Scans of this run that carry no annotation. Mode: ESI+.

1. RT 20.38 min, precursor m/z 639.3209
MZ | I
611.3239 | 0.352
583.2552 | 0.104
555.2648 | 0.113
433.1512 | 0.159
377.0897 | 0.151
369.1824 | 1.000
331.1313 | 0.095
321.0272 | 0.100
313.1194 | 0.173
311.2933 | 0.074
243.1509 | 0.174
233.8713 | 0.057
215.0826 | 0.077
184.0747 | 0.075
181.0260 | 0.512
179.0612 | 0.064
147.0202 | 0.074
117.0103 | 0.096

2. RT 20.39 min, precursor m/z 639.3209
MZ | I
621.4149 | 0.121
611.3525 | 1.000
594.4891 | 0.049
583.3345 | 0.135
581.5698 | 0.031
577.8038 | 0.047
555.3277 | 0.039
554.3531 | 0.025
478.4600 | 0.021
451.0765 | 0.026
433.1724 | 0.059
369.1814 | 0.138
366.2361 | 0.079
313.1316 | 0.026
305.3258 | 0.029
233.0737 | 0.022
226.8470 | 0.028
221.1944 | 0.034

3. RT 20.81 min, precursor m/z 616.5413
MZ | I
616.5401 | 1.000
601.5090 | 0.007
600.5092 | 0.007
504.4146 | 0.045
503.4134 | 0.092
502.4148 | 0.030
477.4059 | 0.016
476.4013 | 0.036
475.3991 | 0.008
462.4173 | 0.012
461.4150 | 0.027
460.4121 | 0.010
141.1467 | 0.047
140.1432 | 0.116

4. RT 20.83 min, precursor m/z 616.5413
MZ | I
608.3259 | 0.041
601.6495 | 0.025
600.6309 | 0.042
599.6811 | 0.031
598.4838 | 0.026
504.5424 | 0.492
503.4701 | 1.000
502.4677 | 0.313
477.5092 | 0.140
476.4272 | 0.332
475.4295 | 0.072
462.5149 | 0.049
461.5294 | 0.096
460.4614 | 0.032
364.3013 | 0.050
363.4229 | 0.031
348.3356 | 0.027
140.0682 | 0.029

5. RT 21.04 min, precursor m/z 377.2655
MZ | I
377.2657 | 1.000
346.2516 | 0.014
256.2791 | 0.013
195.1212 | 0.023
190.1030 | 0.012
133.0860 | 0.035
124.8386 | 0.015
123.8714 | 0.015
123.1168 | 0.016
108.0912 | 0.011

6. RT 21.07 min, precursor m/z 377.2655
MZ | I
360.1148 | 0.183
359.1856 | 1.000
341.4186 | 0.148
319.2826 | 0.160
317.3571 | 0.217
301.3475 | 0.123
293.2784 | 0.098
289.3046 | 0.105
279.1554 | 0.112
233.1920 | 0.096
229.2062 | 0.084
227.2195 | 0.072
213.1476 | 0.089
195.0901 | 0.988
193.2245 | 0.084
177.0830 | 0.082
132.9513 | 0.164
89.1021 | 0.202

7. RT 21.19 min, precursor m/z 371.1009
MZ | I
355.0695 | 0.702
339.0404 | 0.029
299.0612 | 0.072
285.0095 | 1.000
282.2791 | 0.025
281.0507 | 0.071
268.9783 | 0.042
268.2644 | 0.035
267.0313 | 0.022
266.9987 | 0.318
149.0445 | 0.038
135.0795 | 0.021
120.1013 | 0.021
106.0862 | 0.058

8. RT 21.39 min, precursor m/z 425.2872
MZ | I
408.4212 | 1.000
407.4308 | 0.722
389.4016 | 0.098
383.3238 | 0.131
380.4189 | 0.088
366.0606 | 0.086
365.1905 | 0.384
351.3460 | 0.158
347.3264 | 0.096
340.2953 | 0.065
327.3994 | 0.065
303.3241 | 0.193
295.2343 | 0.059
293.2881 | 0.137
243.2206 | 0.068
199.0683 | 0.053
185.1397 | 0.055
123.0799 | 0.081

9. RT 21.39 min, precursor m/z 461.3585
MZ | I
461.3640 | 0.416
432.4989 | 0.039
430.7528 | 0.046
418.2404 | 1.000
417.2363 | 0.099
400.2253 | 0.061
398.9857 | 0.039
304.2865 | 0.039
293.3644 | 0.041
281.7543 | 0.036
249.7610 | 0.038
208.8380 | 0.059
176.9928 | 0.109
140.1433 | 0.051
124.0194 | 0.030
113.1066 | 0.038
106.0731 | 0.032

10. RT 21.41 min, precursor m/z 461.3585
MZ | I
452.4560 | 0.062
444.4438 | 0.111
443.4373 | 0.529
418.3094 | 1.000
417.3383 | 0.064
405.3521 | 0.189
403.2342 | 0.115
401.1973 | 0.060
400.2981 | 0.120
399.3870 | 0.091
387.2859 | 0.048
321.1562 | 0.052
263.2085 | 0.047
240.1841 | 0.063
233.1262 | 0.105
191.1145 | 0.063
141.1208 | 0.087
119.1577 | 0.108

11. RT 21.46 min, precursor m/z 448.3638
MZ | I
432.2444 | 0.125
431.3098 | 0.129
430.4163 | 0.188
413.4203 | 0.050
412.3886 | 0.052
403.1844 | 0.672
392.2873 | 0.036
389.3120 | 0.043
388.3248 | 0.039
385.3729 | 0.047
379.2228 | 0.034
371.1562 | 0.315
366.6807 | 0.038
329.1576 | 0.031
308.3563 | 0.117
290.1857 | 0.037
171.0249 | 1.000
141.0221 | 0.074

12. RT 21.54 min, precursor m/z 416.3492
MZ | I
408.1263 | 0.083
407.2910 | 0.062
399.4231 | 1.000
398.4317 | 0.619
393.3282 | 0.069
383.2819 | 0.071
371.4572 | 0.359
360.3261 | 0.063
358.7008 | 0.092
357.2110 | 0.076
353.4372 | 0.078
342.0264 | 0.108
328.3685 | 0.078
297.3033 | 0.092
284.9482 | 0.087
188.1742 | 0.074
181.1167 | 0.083
170.1411 | 0.090

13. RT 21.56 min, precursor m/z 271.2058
MZ | I
253.2907 | 1.000
243.2624 | 0.043
239.1934 | 0.043
236.2173 | 0.047
235.2481 | 0.216
230.2059 | 0.073
215.2496 | 0.174
198.1783 | 0.072
187.1902 | 0.057
183.0777 | 0.139
173.1126 | 0.046
171.1654 | 0.030
167.0789 | 0.046
164.1696 | 0.031
149.0504 | 0.057
147.0959 | 0.050
112.9905 | 0.031
85.0922 | 0.133

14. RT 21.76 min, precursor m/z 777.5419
MZ | I
769.3094 | 0.409
760.9699 | 0.584
747.8227 | 0.553
745.9364 | 0.516
725.5045 | 0.557
719.7231 | 0.569
716.2520 | 0.660
657.3065 | 0.998
654.7439 | 0.400
592.7098 | 1.000
546.4562 | 0.442
363.9157 | 0.433
341.8832 | 0.614
319.7768 | 0.355
274.0284 | 0.594
251.8189 | 0.394
243.1351 | 0.679
221.1718 | 0.654

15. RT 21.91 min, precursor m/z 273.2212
MZ | I
256.2045 | 0.194
255.2310 | 1.000
230.0178 | 0.050
217.2369 | 0.100
215.1700 | 0.104
213.1257 | 0.137
203.1267 | 0.098
201.2515 | 0.062
199.2495 | 0.349
193.0874 | 0.103
177.1537 | 0.065
173.0954 | 0.075
161.1237 | 0.217
149.1169 | 0.080
147.1176 | 0.091
135.1314 | 0.059
128.9096 | 0.047
121.1188 | 0.054

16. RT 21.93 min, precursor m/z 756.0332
MZ | I
747.2908 | 1.000
738.6581 | 0.225
725.0764 | 0.227
703.3758 | 0.124
697.5964 | 0.220
696.8337 | 0.203
649.8055 | 0.221
635.5448 | 0.155
634.9245 | 0.314
612.6797 | 0.131
572.6822 | 0.184
408.2803 | 0.162
386.9104 | 0.135
364.0105 | 0.134
341.7890 | 0.143
320.1795 | 0.239
230.0781 | 0.128
221.1789 | 0.120

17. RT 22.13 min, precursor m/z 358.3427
MZ | I
341.2371 | 0.752
340.3078 | 1.000
331.1290 | 0.319
323.3737 | 0.255
316.1311 | 0.557
313.2511 | 0.611
312.3584 | 0.285
300.3420 | 0.446
288.8549 | 0.402
270.0898 | 0.223
245.3011 | 0.522
229.2656 | 0.332
188.8560 | 0.220
170.1860 | 0.423
161.9895 | 0.234
144.1046 | 0.224
123.1522 | 0.199
113.0938 | 0.361

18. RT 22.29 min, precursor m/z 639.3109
MZ | I
639.3112 | 0.157
583.2482 | 1.000
582.2455 | 0.212
527.1860 | 0.311
526.1835 | 0.139
471.1243 | 0.027
395.0906 | 0.067
394.0896 | 0.072
393.0862 | 0.048
339.0280 | 0.022
338.0257 | 0.033
337.0239 | 0.023

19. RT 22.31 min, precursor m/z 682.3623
MZ | I
637.3047 | 0.521
581.2419 | 1.000
525.1797 | 0.158
393.0860 | 0.033

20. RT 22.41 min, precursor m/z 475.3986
MZ | I
461.4782 | 0.059
460.4042 | 0.168
458.4406 | 0.022
457.5443 | 0.084
419.3360 | 0.234
403.3910 | 0.084
364.3280 | 0.106
363.2863 | 1.000
362.2856 | 0.025
322.2360 | 0.037
321.2483 | 0.224
291.2366 | 0.023
209.1213 | 0.054

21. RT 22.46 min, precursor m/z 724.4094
MZ | I
707.6656 | 1.000
706.7575 | 0.459
690.7344 | 0.809
680.4472 | 0.249
678.6304 | 0.255
675.6969 | 0.689
674.7316 | 0.259
666.5370 | 0.423
662.2349 | 0.244
639.4031 | 0.388
638.5297 | 0.218
626.6844 | 0.274
625.6827 | 0.685
600.6776 | 0.363
548.3029 | 0.292
529.4244 | 0.226
471.4911 | 0.233
216.1848 | 0.276

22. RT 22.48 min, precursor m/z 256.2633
MZ | I
239.2009 | 0.100
238.2118 | 1.000
228.0948 | 0.065
223.7823 | 0.026
220.2526 | 0.192
214.0903 | 0.039
200.2159 | 0.038
196.2006 | 0.123
186.1780 | 0.034
175.0922 | 0.039
172.1879 | 0.056
171.2112 | 0.033
158.1518 | 0.061
144.0848 | 0.021
138.1197 | 0.036
127.1442 | 0.036
124.0958 | 0.053
109.1167 | 0.032

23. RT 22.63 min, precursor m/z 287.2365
MZ | I
270.3084 | 0.160
269.2476 | 1.000
259.1764 | 0.152
245.1359 | 0.408
231.2522 | 0.600
227.2531 | 0.175
217.1216 | 0.102
213.1374 | 0.196
203.1660 | 0.118
201.1745 | 0.192
199.1623 | 0.144
187.2135 | 0.160
175.1753 | 0.126
165.1341 | 0.173
163.1451 | 0.974
149.8400 | 0.126
149.1364 | 0.156
135.0236 | 0.211

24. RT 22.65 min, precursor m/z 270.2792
MZ | I
253.2455 | 0.688
251.0857 | 0.103
250.1826 | 0.111
243.1867 | 0.519
234.2803 | 0.086
228.2595 | 0.401
217.0789 | 0.090
213.1982 | 0.246
210.1714 | 0.246
199.0917 | 0.272
158.1494 | 1.000
141.0222 | 0.254
124.0874 | 0.107
122.9917 | 0.110
115.9973 | 0.146
97.0388 | 0.082

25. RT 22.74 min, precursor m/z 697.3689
MZ | I
659.2889 | 0.144
644.2971 | 0.054
637.3047 | 0.778
599.4977 | 0.105
581.2418 | 1.000
577.5221 | 0.117
375.9273 | 0.062
289.1294 | 0.049

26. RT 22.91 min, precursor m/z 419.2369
MZ | I
401.3771 | 0.071
363.2675 | 0.024
341.2792 | 0.025
323.1825 | 0.040
297.1493 | 1.000
221.1070 | 0.544
219.0852 | 0.091
193.0423 | 0.175
181.0498 | 0.030
167.0186 | 0.021
116.9976 | 0.367

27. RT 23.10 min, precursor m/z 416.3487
MZ | I
399.4272 | 1.000
398.4647 | 0.938
389.3812 | 0.071
381.3726 | 0.309
371.3758 | 0.269
360.2717 | 0.130
356.1918 | 0.200
339.2949 | 0.074
331.2963 | 0.147
329.1445 | 0.183
309.9518 | 0.107
297.3679 | 0.705
283.3277 | 0.536
272.2823 | 0.135
248.2302 | 0.124
211.1655 | 0.101
129.1062 | 0.091
123.0158 | 0.069

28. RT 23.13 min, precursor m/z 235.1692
MZ | I
217.2497 | 1.000
207.2132 | 0.124
202.9760 | 0.167
193.1087 | 0.101
189.1766 | 0.105
179.0267 | 0.799
176.9848 | 0.092
175.0231 | 0.234
173.0092 | 0.063
167.1153 | 0.073
165.0672 | 0.690
161.0283 | 0.403
127.0432 | 0.081
123.1046 | 0.271
121.0976 | 0.331
113.0388 | 0.198
109.0595 | 0.145

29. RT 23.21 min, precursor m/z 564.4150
MZ | I
547.4120 | 0.056
546.5139 | 0.067
509.4752 | 0.046
508.4436 | 0.399
481.4947 | 0.113
480.3865 | 1.000
364.3652 | 0.022

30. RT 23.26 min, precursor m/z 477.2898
MZ | I
469.0138 | 0.125
468.3630 | 0.149
460.4235 | 0.508
459.4665 | 1.000
445.4271 | 0.096
442.4340 | 0.161
435.3849 | 0.156
431.3708 | 0.135
421.3294 | 0.136
419.3424 | 0.258
417.3469 | 0.176
392.2546 | 0.142
370.9238 | 0.096
365.3604 | 0.268
363.3551 | 0.111
357.3622 | 0.170
209.2231 | 0.099
129.0205 | 0.125

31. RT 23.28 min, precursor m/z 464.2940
MZ | I
455.6741 | 0.049
447.3563 | 0.404
446.5322 | 1.000
445.5408 | 0.215
433.1268 | 0.046
421.3901 | 0.043
419.3275 | 0.410
418.1874 | 0.069
408.4037 | 0.468
407.1185 | 0.095
404.4970 | 0.092
401.3980 | 0.062
390.3659 | 0.064
376.4605 | 0.055
364.4179 | 0.056
334.2832 | 0.060
310.3609 | 0.296
228.0772 | 0.054

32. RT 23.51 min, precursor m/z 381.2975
MZ | I
364.3869 | 0.063
363.3584 | 1.000
349.2929 | 0.039
345.3627 | 0.123
336.4137 | 0.033
323.2751 | 0.035
321.1617 | 0.083
319.3730 | 0.055
293.3105 | 0.038
291.2912 | 0.072
277.2786 | 0.205
271.2711 | 0.036
267.1709 | 0.027
181.2117 | 0.029
155.1405 | 0.050
139.1056 | 0.049
127.0085 | 0.155
113.0079 | 0.139

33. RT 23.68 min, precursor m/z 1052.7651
MZ | I
1035.9250 | 1.000
1035.1226 | 0.089
995.1831 | 0.026
991.9820 | 0.095
968.5948 | 0.041
909.8778 | 0.028
811.6724 | 0.107
705.6470 | 0.029
529.3930 | 0.052
527.5011 | 0.043
485.4783 | 0.051
471.3682 | 0.024
441.2952 | 0.025
397.4611 | 0.097
357.3853 | 0.117
353.4330 | 0.049
313.3130 | 0.067
309.3505 | 0.071

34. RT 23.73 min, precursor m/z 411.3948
MZ | I
402.6597 | 0.045
394.3653 | 0.315
393.4043 | 1.000
355.3247 | 0.162
351.3287 | 0.207
310.2366 | 0.046
293.3300 | 0.108
274.1131 | 0.044
249.2661 | 0.050
239.2390 | 0.049
231.1335 | 0.052
207.0573 | 0.049
185.1475 | 0.082
180.2166 | 0.058
153.1039 | 0.046
151.1670 | 0.044
137.0580 | 0.047
123.0879 | 0.061

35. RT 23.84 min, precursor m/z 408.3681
MZ | I
391.4204 | 1.000
390.3246 | 0.169
363.4416 | 0.108
351.3287 | 0.021

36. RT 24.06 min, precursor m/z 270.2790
MZ | I
253.2996 | 0.087
252.2240 | 1.000
228.2631 | 0.133
225.1745 | 0.250
210.1902 | 0.253
194.7716 | 0.412
181.1520 | 0.142
170.1485 | 0.410
169.1939 | 0.063
167.1439 | 0.129
154.9825 | 0.064
126.1495 | 0.068
124.0128 | 0.163
114.0380 | 0.084
109.0352 | 0.089
84.9840 | 0.137
76.1113 | 0.116
59.9484 | 0.095

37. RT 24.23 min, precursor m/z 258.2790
MZ | I
241.2094 | 1.000
230.2592 | 0.135
216.0161 | 0.420
208.2372 | 0.104
201.0919 | 0.228
198.0360 | 0.057
187.0459 | 0.168
180.9734 | 0.135
177.8864 | 0.090
174.1190 | 0.207
159.0943 | 0.111
132.0289 | 0.049
104.1356 | 0.411
103.0313 | 0.168
102.1093 | 0.057
96.0434 | 0.050
90.1188 | 0.174
71.0964 | 0.113

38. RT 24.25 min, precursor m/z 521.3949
MZ | I
504.3464 | 0.549
503.4525 | 1.000
489.4372 | 0.151
476.4271 | 0.088
475.4893 | 0.085
463.4286 | 0.087
461.3917 | 0.508
447.4969 | 0.158
443.3840 | 0.127
439.4250 | 0.144
435.4339 | 0.126
387.4191 | 0.087
327.3784 | 0.127
295.2140 | 0.092
283.2331 | 0.299
217.0150 | 0.099
207.0442 | 0.097
147.0411 | 0.098

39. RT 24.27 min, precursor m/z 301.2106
MZ | I
301.2116 | 1.000
283.3186 | 0.072
282.3153 | 0.135
273.9529 | 0.030
240.2328 | 0.120
234.8980 | 0.030
203.7867 | 0.030
185.7935 | 0.037
148.9758 | 0.034
135.0798 | 0.042
126.0923 | 0.026
106.8816 | 0.031
100.0999 | 0.027
97.1019 | 0.034

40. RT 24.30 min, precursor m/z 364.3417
MZ | I
324.2351 | 0.484
321.1414 | 0.988
307.6806 | 0.414
286.8797 | 0.425
251.1970 | 1.000
203.0514 | 0.493
187.9834 | 0.439
168.9167 | 0.398
162.1288 | 0.414
156.0396 | 0.398
153.9062 | 0.440
142.0123 | 0.356
113.9726 | 0.376
109.1357 | 0.396
97.0251 | 0.560

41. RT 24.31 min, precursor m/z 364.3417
MZ | I
355.9357 | 0.211
347.4131 | 1.000
346.4190 | 0.536
341.2820 | 0.031
332.3073 | 0.084
323.2914 | 0.287
321.3968 | 0.044
317.2989 | 0.042
307.2362 | 0.050
266.3234 | 0.110
251.3109 | 0.050
249.2427 | 0.045
245.1320 | 0.034
193.2406 | 0.051
137.0845 | 0.034
133.0976 | 0.052
97.0150 | 0.052
89.0733 | 0.033

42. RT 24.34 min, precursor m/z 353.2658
MZ | I
335.3409 | 1.000
309.3801 | 0.149
297.3067 | 0.105
251.2151 | 0.120
247.3092 | 0.105
233.2407 | 0.188
207.1544 | 0.119
193.1621 | 0.260
191.2331 | 0.202
179.2163 | 0.102
165.1022 | 0.229
151.1631 | 0.678
149.0755 | 0.169
137.1402 | 0.218
123.0414 | 0.362
111.0898 | 0.131
109.0887 | 0.266
95.0312 | 0.175

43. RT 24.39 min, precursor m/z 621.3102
MZ | I
604.5280 | 0.029
603.6234 | 0.056
602.7582 | 0.025
566.2874 | 0.152
565.3413 | 1.000
561.7853 | 0.024
556.4536 | 0.038
342.2764 | 0.022
323.2736 | 0.027

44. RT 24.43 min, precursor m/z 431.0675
MZ | I
422.4263 | 0.054
415.0552 | 1.000
413.4103 | 0.238
412.4305 | 0.095
375.3334 | 0.064
374.7078 | 0.041
373.4277 | 0.047
372.6501 | 0.078
371.2701 | 0.065
370.2713 | 0.044
367.2903 | 0.058
343.0502 | 0.056
320.9775 | 0.176
319.1165 | 0.130
313.3758 | 0.055
311.3748 | 0.255
167.1173 | 0.048
117.0631 | 0.074

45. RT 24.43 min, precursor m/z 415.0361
MZ | I
415.0367 | 0.774
398.2983 | 0.070
355.2279 | 0.208
344.9763 | 1.000
326.9655 | 0.429
313.2037 | 0.219
311.2945 | 0.122
295.1942 | 0.451
245.0930 | 0.045
163.9883 | 0.043
95.0895 | 0.046

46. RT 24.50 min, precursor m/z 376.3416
MZ | I
358.2500 | 0.069
337.4165 | 0.054
302.2144 | 1.000
301.2101 | 0.206
293.1873 | 0.102
271.2269 | 0.050
161.8908 | 0.063
137.0183 | 0.211

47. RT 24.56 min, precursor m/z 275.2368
MZ | I
257.2784 | 1.000
247.2449 | 0.073
233.2294 | 0.143
231.2892 | 0.050
229.0937 | 0.028
215.2475 | 0.048
205.1766 | 0.043
186.1034 | 0.059
173.1708 | 0.082
163.1123 | 0.031
151.0684 | 0.192
149.1750 | 0.055
145.0280 | 0.032
122.9974 | 0.133
111.0709 | 0.068
107.0961 | 0.068
99.0246 | 0.070
81.1001 | 0.059

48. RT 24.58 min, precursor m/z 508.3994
MZ | I
491.4355 | 0.044
490.3711 | 0.340
463.3198 | 0.273
461.9140 | 0.029
449.4239 | 0.035
448.3819 | 0.023
446.1464 | 0.027
445.3224 | 1.000
367.4325 | 0.086
307.1553 | 0.438
305.1928 | 0.023
141.1350 | 0.033

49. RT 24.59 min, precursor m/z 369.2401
MZ | I
360.0274 | 0.304
358.1571 | 0.293
350.3396 | 0.364
345.1547 | 0.326
344.8350 | 0.334
328.1777 | 0.307
327.0764 | 1.000
326.3425 | 0.473
324.3209 | 0.605
295.1950 | 0.514
274.9979 | 0.304
264.1756 | 0.280
197.1890 | 0.278
193.9498 | 0.260
175.0322 | 0.269
114.9485 | 0.277
105.8871 | 0.312

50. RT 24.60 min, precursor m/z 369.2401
MZ | I
361.2809 | 0.112
351.3507 | 1.000
337.2420 | 0.062
333.4048 | 0.140
327.2858 | 0.160
326.2894 | 0.074
325.3991 | 0.110
313.2790 | 0.291
310.2690 | 0.121
309.3482 | 0.296
305.3468 | 0.147
295.2175 | 0.135
281.0482 | 0.092
273.3278 | 0.055
269.2761 | 0.056
243.2398 | 0.178
203.1989 | 0.069
183.1860 | 0.083

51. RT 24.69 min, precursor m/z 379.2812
MZ | I
362.2725 | 0.234
361.3224 | 1.000
351.3485 | 0.083
343.3384 | 0.155
337.3802 | 0.067
336.1806 | 0.068
333.4153 | 0.081
323.3499 | 0.219
319.2428 | 0.211
279.2372 | 0.056
250.1066 | 0.178
239.1939 | 0.055
221.1828 | 0.066
207.1446 | 0.069
191.1882 | 0.083
180.1225 | 0.061
151.0139 | 0.060
139.0350 | 0.063

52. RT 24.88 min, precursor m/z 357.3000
MZ | I
340.2739 | 0.064
339.3167 | 0.681
283.1762 | 0.586
273.3160 | 0.022
265.2390 | 1.000
247.3031 | 0.262
245.1214 | 0.024
227.1362 | 0.034
217.1186 | 0.029
203.0656 | 0.021
199.1159 | 0.023
191.2209 | 0.027

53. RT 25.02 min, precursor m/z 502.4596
MZ | I
502.4587 | 1.000
437.2597 | 0.008
433.8551 | 0.011
432.7983 | 0.011
390.3336 | 0.140
389.3385 | 0.046
375.0073 | 0.010
363.3229 | 0.116
251.1980 | 0.019
246.0143 | 0.008
223.8997 | 0.011
178.1599 | 0.009
148.8984 | 0.009
140.1433 | 0.191
113.1536 | 0.008

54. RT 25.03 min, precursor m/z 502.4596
MZ | I
494.6051 | 0.060
485.4899 | 0.670
484.5057 | 0.312
457.4378 | 0.061
444.3254 | 0.147
443.4271 | 0.050
439.5125 | 0.143
423.3490 | 0.050
417.3533 | 0.089
402.3320 | 0.051
397.2580 | 0.058
391.4724 | 0.113
390.4231 | 1.000
389.4183 | 0.210
355.4214 | 0.082
253.2586 | 0.050
251.0979 | 0.173
140.1471 | 0.087

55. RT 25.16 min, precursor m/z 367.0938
MZ | I
349.3616 | 1.000
340.2077 | 0.328
323.3329 | 0.060
311.3401 | 0.476
309.1548 | 0.866
293.2860 | 0.206
289.3105 | 0.083
247.2840 | 0.086
237.1618 | 0.084
207.1728 | 0.054
191.2045 | 0.086
179.1887 | 0.061
165.1287 | 0.058
153.0814 | 0.066
151.0154 | 0.132
137.0798 | 0.140
123.1314 | 0.282
109.0562 | 0.091

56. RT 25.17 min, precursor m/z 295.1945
MZ | I
295.1939 | 1.000
232.0019 | 0.005
217.0990 | 0.005
151.1484 | 0.006
123.1165 | 0.010
109.1011 | 0.013
97.1006 | 0.007
95.0849 | 0.006

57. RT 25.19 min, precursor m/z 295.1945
MZ | I
265.2607 | 0.227
263.2657 | 0.438
251.9670 | 0.233
251.0715 | 0.275
237.2521 | 0.225
235.2850 | 1.000
224.8540 | 0.319
193.2220 | 0.639
177.1798 | 0.186
151.1847 | 0.455
141.1836 | 0.276
137.0441 | 0.524
123.0465 | 0.851
119.0079 | 0.357
113.1049 | 0.218
109.0619 | 0.541
97.0671 | 0.462
69.0412 | 0.234

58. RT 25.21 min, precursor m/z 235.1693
MZ | I
217.1114 | 0.827
203.0006 | 0.401
193.2150 | 0.398
192.1460 | 0.064
191.0874 | 0.306
179.1301 | 0.669
177.1888 | 0.253
165.1213 | 0.160
153.1608 | 0.067
151.1374 | 0.334
141.1148 | 0.086
137.0601 | 0.100
131.0330 | 0.201
121.0113 | 0.042
118.1248 | 1.000
111.0332 | 0.089
97.0620 | 0.224

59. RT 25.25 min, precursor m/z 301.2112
MZ | I
284.2616 | 0.583
283.1475 | 1.000
272.1659 | 0.079
269.3330 | 0.249
259.1838 | 0.083
257.2364 | 0.068
248.2872 | 0.140
245.1521 | 0.333
241.1979 | 0.183
239.1968 | 0.113
213.2573 | 0.151
211.1567 | 0.259
189.1635 | 0.155
179.1549 | 0.135
177.0884 | 0.074
171.1097 | 0.068
122.9836 | 0.105
112.1066 | 0.099

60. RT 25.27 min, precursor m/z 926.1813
MZ | I
909.0450 | 0.238
907.8869 | 0.128
899.0714 | 0.051
866.6258 | 0.041
840.8553 | 0.043
744.6871 | 0.039
715.1017 | 0.041
670.2458 | 0.074
666.6478 | 0.060
665.6822 | 0.060
647.2430 | 0.048
644.5590 | 0.046
570.2164 | 0.575
556.5089 | 0.042
552.2140 | 1.000
534.3461 | 0.048
339.3131 | 0.057
301.2776 | 0.057

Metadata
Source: Homo sapiens
MS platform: LTQ Orbitrap Velos
Preparation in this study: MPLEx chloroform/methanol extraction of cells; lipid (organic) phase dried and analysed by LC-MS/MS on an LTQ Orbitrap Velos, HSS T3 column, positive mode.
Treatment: icMERS-CoV infection
Method: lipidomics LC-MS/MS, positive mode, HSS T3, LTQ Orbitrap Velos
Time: 12 h
Material: primary lung fibroblasts
Data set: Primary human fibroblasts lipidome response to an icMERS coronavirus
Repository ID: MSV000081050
